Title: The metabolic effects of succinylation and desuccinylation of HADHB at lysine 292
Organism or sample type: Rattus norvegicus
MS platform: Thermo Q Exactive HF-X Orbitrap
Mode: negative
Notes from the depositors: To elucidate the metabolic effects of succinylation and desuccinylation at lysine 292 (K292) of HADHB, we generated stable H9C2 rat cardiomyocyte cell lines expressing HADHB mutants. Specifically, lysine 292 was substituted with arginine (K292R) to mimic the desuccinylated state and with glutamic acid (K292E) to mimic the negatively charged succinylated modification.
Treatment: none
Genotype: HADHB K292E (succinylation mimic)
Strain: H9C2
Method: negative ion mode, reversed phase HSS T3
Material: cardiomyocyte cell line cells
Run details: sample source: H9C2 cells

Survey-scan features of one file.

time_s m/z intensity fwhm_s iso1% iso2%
261 240.080 4.8e5 9 - -
262 116.971 5.2e6 66 - -
262 207.022 1.3e6 4 - -
262 215.129 8.3e5 10 - -
262 219.066 8.0e5 11 - -
262 182.979 8.0e5 6 - -
262 141.091 6.0e5 13 - -
262 96.976 5.6e5 11 - -
262 118.968 1.9e6 55 - -
262 908.904 1.1e6 4 114 -
262 302.533 7.4e5 16 - -
262 152.071 5.1e5 5 - -
263 214.144 4.4e6 4 12 -
263 474.146 1.2e6 5 - -
263 335.109 1.1e6 5 - -
263 371.087 1.0e6 4 - -
263 522.158 9.0e5 4 - -
263 102.027 6.6e5 15 - -
263 438.169 6.5e5 4 - -
263 213.186 5.7e5 13 - -
263 253.092 5.3e5 15 - -
263 181.009 4.6e5 11 - -
264 446.194 1.6e6 11 - -
264 216.106 7.2e5 5 - -
265 165.091 8.5e5 7 - -
265 98.024 7.7e5 10 - -
265 144.029 4.9e5 12 - -
265 116.042 4.7e5 13 - -
265 243.124 1.0e6 10 - -
265 251.111 1.0e6 5 - -
265 185.154 9.8e5 15 - -
265 387.148 8.3e5 4 - -
265 201.113 8.0e5 15 - -
265 139.112 7.6e5 9 - -
265 305.022 6.8e5 8 - -
265 153.054 4.9e5 3 - -
265 140.035 4.8e5 5 - -
265 111.044 4.8e5 10 - -
266 587.287 5.7e6 5 32 -
266 177.055 5.4e6 7 11 -
